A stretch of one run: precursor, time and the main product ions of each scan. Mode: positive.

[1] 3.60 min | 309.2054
309.2092,98.5 / 291.2003,56.9 / 151.0753,54.1 / 137.0597,45.3 / 135.0804,46.0 / 128.1071,50.0 / 125.0977,52.2 / 123.0805,59.7 / 121.1012,54.6 / 109.1015,53.0 / 109.0663,49.5 / 107.0858,69.6 / 105.0702,50.2 / 99.0445,80.8 / 95.0860,54.0 / 93.0703,51.9 / 86.0969,100.0 / 81.0704,49.7

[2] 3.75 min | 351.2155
351.2142,100.0 / 333.2114,18.2 / 209.1170,19.0 / 149.0982,17.5 / 145.1012,18.9 / 135.0804,17.4 / 125.0962,23.2 / 123.0806,18.6 / 121.1014,16.3 / 111.0808,16.9 / 109.0653,16.0 / 107.0859,22.3 / 105.0702,15.8 / 99.0445,28.5 / 95.0870,19.4 / 95.0496,15.6 / 93.0704,21.4 / 81.0704,16.0

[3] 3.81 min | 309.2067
293.2158,54.7 / 291.2028,100.0 / 163.1117,50.0 / 151.1117,50.3 / 149.0961,52.3 / 127.1118,51.4 / 125.0977,89.2 / 123.0806,76.4 / 121.1027,58.7 / 119.0856,57.8 / 111.0808,56.1 / 109.1015,78.7 / 107.0859,86.2 / 105.0702,56.5 / 99.0445,72.0 / 95.0860,76.6 / 93.0703,68.5 / 81.0704,76.0

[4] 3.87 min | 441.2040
441.2079,100.0 / 295.1512,6.2 / 241.1041,8.8 / 149.0961,7.4 / 145.1029,6.0 / 143.1065,11.2 / 133.1028,5.7 / 125.0961,8.6 / 123.0806,6.5 / 119.0871,7.2 / 109.1013,6.4 / 109.0650,7.6 / 107.0857,12.7 / 99.0443,8.1 / 95.0859,7.5 / 95.0505,8.1 / 93.0702,7.7 / 81.0704,6.2

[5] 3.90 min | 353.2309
353.2296,100.0 / 211.0939,11.5 / 177.1298,11.9 / 133.1028,10.8 / 125.0977,11.6 / 123.0806,12.8 / 121.1028,12.5 / 119.0858,13.2 / 111.0807,13.3 / 109.1014,12.5 / 109.0663,13.2 / 107.0857,17.9 / 105.0702,11.7 / 99.0444,15.5 / 95.0859,21.4 / 95.0495,13.9 / 93.0703,16.9 / 81.0704,20.5

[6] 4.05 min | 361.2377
361.2424,54.3 / 257.2301,89.8 / 167.0702,100.0 / 149.0960,91.8 / 147.1167,54.1 / 145.1011,60.3 / 133.1013,71.9 / 125.0977,58.3 / 121.1012,60.0 / 119.0857,61.6 / 109.1014,82.8 / 109.0650,51.1 / 107.0858,95.6 / 105.0701,58.1 / 99.0445,49.8 / 95.0870,80.6 / 93.0703,66.9 / 81.0704,68.1

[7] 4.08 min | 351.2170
351.2140,100.0 / 147.1168,10.7 / 145.1011,10.3 / 137.0977,7.7 / 133.1029,9.1 / 125.0964,8.6 / 123.0805,9.9 / 121.1012,9.9 / 119.0857,11.6 / 109.1014,11.4 / 109.0651,11.1 / 107.0858,15.6 / 105.0701,8.8 / 99.0445,10.0 / 95.0870,16.6 / 95.0496,8.2 / 93.0703,12.6 / 81.0704,16.1

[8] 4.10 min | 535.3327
535.3327,100.0 / 173.0825,14.7 / 149.0958,12.2 / 143.1068,13.0 / 135.0806,13.1 / 133.1010,12.1 / 133.0863,13.2 / 125.0961,20.7 / 123.0807,14.6 / 119.0857,15.0 / 109.0650,13.4 / 107.0858,22.0 / 97.0652,14.1 / 95.0860,14.1 / 95.0495,15.2 / 93.0703,14.2 / 89.0601,18.7 / 81.0705,13.2

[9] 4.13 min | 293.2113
277.2206,69.0 / 275.2048,48.7 / 209.1172,49.3 / 151.1117,100.0 / 149.0960,54.4 / 133.1011,70.1 / 127.1118,57.8 / 125.0963,49.8 / 121.1013,52.3 / 119.0857,54.1 / 109.1014,61.2 / 107.0858,83.5 / 105.0702,54.7 / 99.0808,47.6 / 95.0860,81.1 / 95.0496,75.6 / 93.0703,76.6 / 81.0705,66.5

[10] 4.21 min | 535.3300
535.3284,100.0 / 184.0735,21.3 / 149.0959,19.7 / 145.1012,15.0 / 133.1012,18.2 / 125.0962,33.3 / 123.0805,19.0 / 119.0858,15.3 / 109.1014,16.9 / 109.0651,18.3 / 107.0859,33.0 / 105.0700,18.2 / 95.0860,21.5 / 95.0497,20.1 / 93.0703,20.0 / 89.0602,21.0 / 83.0496,15.7 / 81.0705,18.6

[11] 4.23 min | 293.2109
277.2205,54.8 / 277.1841,39.7 / 275.2000,100.0 / 151.1117,70.7 / 149.0960,51.5 / 147.1168,56.2 / 145.1010,40.7 / 133.1012,56.1 / 121.1013,52.7 / 119.0858,51.1 / 109.1015,61.2 / 107.0858,67.7 / 105.0714,40.6 / 99.0809,40.1 / 95.0860,71.1 / 95.0496,57.3 / 93.0703,64.1 / 81.0705,59.5

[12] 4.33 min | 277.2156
233.1324,29.4 / 171.1377,100.0 / 149.1343,29.6 / 135.1167,43.5 / 133.1011,37.5 / 132.0569,28.0 / 131.0492,40.7 / 121.1012,50.9 / 119.0856,31.3 / 117.0714,27.6 / 111.0819,25.0 / 109.1013,51.5 / 107.0857,54.6 / 105.0701,52.6 / 95.0859,71.0 / 93.0703,59.2 / 91.0546,40.6 / 81.0704,65.7

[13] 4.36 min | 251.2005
235.1689,38.2 / 149.0958,32.0 / 147.1167,33.5 / 135.1168,45.1 / 135.0804,37.4 / 133.1011,50.8 / 131.0855,35.2 / 123.1168,38.5 / 121.1012,79.9 / 119.0857,37.8 / 109.1014,62.0 / 107.0858,87.1 / 97.0652,56.7 / 95.0859,98.1 / 93.0703,100.0 / 85.0653,36.3 / 81.0704,99.2 / 79.0547,32.5

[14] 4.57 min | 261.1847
205.1252,25.2 / 201.1638,26.4 / 159.1168,100.0 / 157.1011,26.1 / 147.1167,40.3 / 145.1012,44.3 / 135.1185,26.1 / 135.0806,25.2 / 133.1011,59.3 / 131.0855,29.4 / 121.1027,39.2 / 119.0857,51.9 / 109.1014,89.2 / 107.0858,59.2 / 105.0702,61.1 / 95.0859,56.7 / 93.0703,48.3 / 81.0704,45.8

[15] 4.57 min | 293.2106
275.2000,100.0 / 163.1115,32.8 / 151.1116,46.1 / 149.0960,61.5 / 137.0960,33.0 / 133.1012,39.1 / 125.0977,40.6 / 121.1012,37.2 / 119.0856,39.9 / 109.1014,40.9 / 107.0858,59.7 / 107.0494,36.5 / 105.0701,33.9 / 95.0859,51.5 / 95.0495,52.6 / 93.0703,48.5 / 81.0704,53.2 / 79.0548,37.5

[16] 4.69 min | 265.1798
249.1848,42.1 / 247.1692,59.9 / 229.1585,45.3 / 149.0962,43.1 / 147.1167,51.3 / 137.0960,42.5 / 133.1029,42.1 / 123.0820,53.7 / 121.1028,59.1 / 119.0857,64.1 / 111.0807,53.5 / 109.1015,59.9 / 109.0650,48.4 / 107.0859,70.9 / 105.0701,56.9 / 95.0859,100.0 / 93.0704,87.4 / 81.0704,91.7

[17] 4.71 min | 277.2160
193.1224,37.5 / 175.1117,33.0 / 159.1168,32.7 / 147.1167,34.1 / 145.1010,34.5 / 135.1168,63.0 / 133.1012,56.2 / 123.1169,33.3 / 121.1013,80.6 / 119.0857,44.4 / 109.1014,47.5 / 107.0858,67.1 / 105.0701,50.6 / 95.0859,94.0 / 93.0703,79.5 / 91.0546,39.5 / 81.0704,100.0 / 79.0548,34.6

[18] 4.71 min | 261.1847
243.1743,27.3 / 201.1637,44.4 / 183.1166,32.1 / 159.1167,94.7 / 149.0960,26.9 / 147.1167,42.2 / 145.1011,50.7 / 135.1167,26.1 / 133.1011,71.4 / 131.0855,33.7 / 121.1012,41.1 / 119.0871,48.8 / 109.1014,100.0 / 107.0858,50.3 / 105.0701,51.0 / 95.0859,67.9 / 93.0703,47.7 / 81.0704,45.3

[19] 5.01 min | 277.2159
193.1221,58.6 / 175.1116,58.5 / 157.1010,31.5 / 149.1343,32.3 / 147.1166,45.0 / 135.1167,52.8 / 133.1011,82.2 / 131.0854,36.0 / 121.1012,65.2 / 119.0856,50.3 / 109.1013,53.9 / 107.0857,68.5 / 105.0701,51.4 / 95.0859,93.6 / 93.0703,82.9 / 91.0546,31.0 / 81.0704,100.0 / 79.0547,35.4

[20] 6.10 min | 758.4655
679.4865,3.7 / 678.4831,15.0 / 677.4798,17.5 / 635.4613,5.2 / 634.4576,42.5 / 633.4539,100.0 / 133.0860,9.9 / 89.0601,15.3 / 87.0445,4.6 / 85.1016,3.2

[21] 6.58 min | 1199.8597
1199.8563,100.0 / 737.5208,2.3 / 733.9623,2.1 / 482.3987,2.1 / 460.8153,1.5 / 309.2815,2.3 / 143.9586,1.6 / 117.0912,3.0 / 116.1151,1.6 / 115.1121,3.0 / 105.8682,1.7 / 97.0611,1.6 / 89.0602,3.1

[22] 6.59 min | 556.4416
312.1878,3.5 / 247.9361,3.3 / 212.8205,3.8 / 177.1475,4.2 / 177.1140,14.1 / 133.0861,43.3 / 112.0880,6.9 / 110.0724,7.0 / 103.0764,6.8 / 97.1023,4.3 / 90.0639,4.7 / 89.0602,100.0 / 87.0452,11.0 / 85.1024,21.4 / 85.0768,4.0 / 83.0864,4.6

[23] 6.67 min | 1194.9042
877.5537,6.0 / 732.1271,6.0 / 702.6476,6.0 / 641.6021,6.6 / 578.6954,5.0 / 447.3515,6.9 / 233.1766,7.2 / 231.1981,8.5 / 175.1342,6.9 / 173.1536,100.0 / 167.9149,4.5 / 137.9067,4.4 / 117.0911,48.2 / 115.1119,72.4 / 115.0775,4.7 / 101.0971,6.9 / 97.1023,6.0 / 89.0609,8.9

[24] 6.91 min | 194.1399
194.1426,80.2 / 177.1130,65.1 / 153.1131,48.8 / 152.1180,38.3 / 151.0995,36.7 / 150.1044,30.3 / 149.0821,51.1 / 138.1024,30.5 / 136.0868,84.8 / 124.0871,30.5 / 112.0872,100.0 / 111.0919,80.8 / 110.0716,54.6 / 109.0762,34.0 / 98.0716,29.4 / 97.0765,45.3 / 85.0764,35.3 / 83.0608,30.1

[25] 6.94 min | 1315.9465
1315.9463,100.0 / 743.2507,7.4 / 740.0726,7.2 / 176.8805,7.6 / 169.0399,7.2 / 129.8630,6.1 / 125.8301,7.4

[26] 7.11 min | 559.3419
335.0890,14.7 / 281.0278,5.5 / 280.0292,13.3 / 279.0271,100.0 / 223.9687,4.4 / 222.9645,64.6 / 222.9444,3.2 / 204.9571,9.6 / 149.0973,3.6 / 128.9244,7.6 / 127.0224,6.1 / 117.0923,3.2 / 95.0504,3.0

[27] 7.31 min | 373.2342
373.2395,28.2 / 355.2695,4.6 / 328.2301,30.2 / 327.2263,100.0 / 327.1927,9.9 / 284.2675,8.3 / 283.2678,32.4 / 255.2337,7.1 / 252.0216,4.2 / 187.9637,4.0 / 90.9771,82.9 / 89.9911,3.7

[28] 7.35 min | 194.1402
194.1424,68.1 / 177.1132,60.4 / 153.1131,54.2 / 152.1178,36.1 / 151.0974,35.7 / 150.1023,26.3 / 149.0820,49.5 / 138.1024,22.8 / 136.0868,100.0 / 135.0442,50.7 / 124.0870,23.8 / 122.0717,22.8 / 112.0872,92.8 / 111.0919,70.2 / 110.0717,56.9 / 109.0763,28.4 / 97.0764,33.9 / 85.0765,39.6

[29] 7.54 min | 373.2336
373.2379,20.0 / 344.3433,4.6 / 331.2821,4.1 / 328.2353,27.8 / 327.2266,100.0 / 284.2710,7.6 / 283.2679,18.2 / 158.9657,6.9 / 123.0228,4.0 / 110.0187,4.3 / 90.9771,94.8 / 85.0770,3.9

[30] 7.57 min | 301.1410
301.1447,54.0 / 256.1316,9.3 / 243.1385,6.5 / 241.2392,27.5 / 241.2163,5.4 / 240.2316,100.0 / 227.0831,6.3 / 216.1273,5.5 / 201.1152,7.4 / 175.0989,6.4 / 162.1037,5.0 / 151.0992,8.6 / 149.0835,9.0 / 136.0882,11.2 / 112.0884,20.8 / 111.0927,6.6 / 110.0724,8.8 / 80.9487,5.6

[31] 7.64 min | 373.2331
373.2366,16.5 / 343.0862,3.9 / 328.2348,18.1 / 327.2263,100.0 / 283.2678,19.5 / 255.2347,6.7 / 145.0528,3.3 / 112.0882,3.7 / 95.0617,3.8 / 90.9771,84.1

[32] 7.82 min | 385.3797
385.3784,11.4 / 325.3280,28.4 / 324.3257,100.0 / 324.2892,4.2 / 312.8524,4.9 / 294.3156,10.8 / 91.0546,15.6 / 90.9771,51.8

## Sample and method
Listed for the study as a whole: Homo sapiens, environmental samples
Instrument: Orbitrap (Q-Exactive)
Preparation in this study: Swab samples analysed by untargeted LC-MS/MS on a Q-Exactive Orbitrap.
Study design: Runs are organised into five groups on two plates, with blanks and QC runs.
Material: swab
Repository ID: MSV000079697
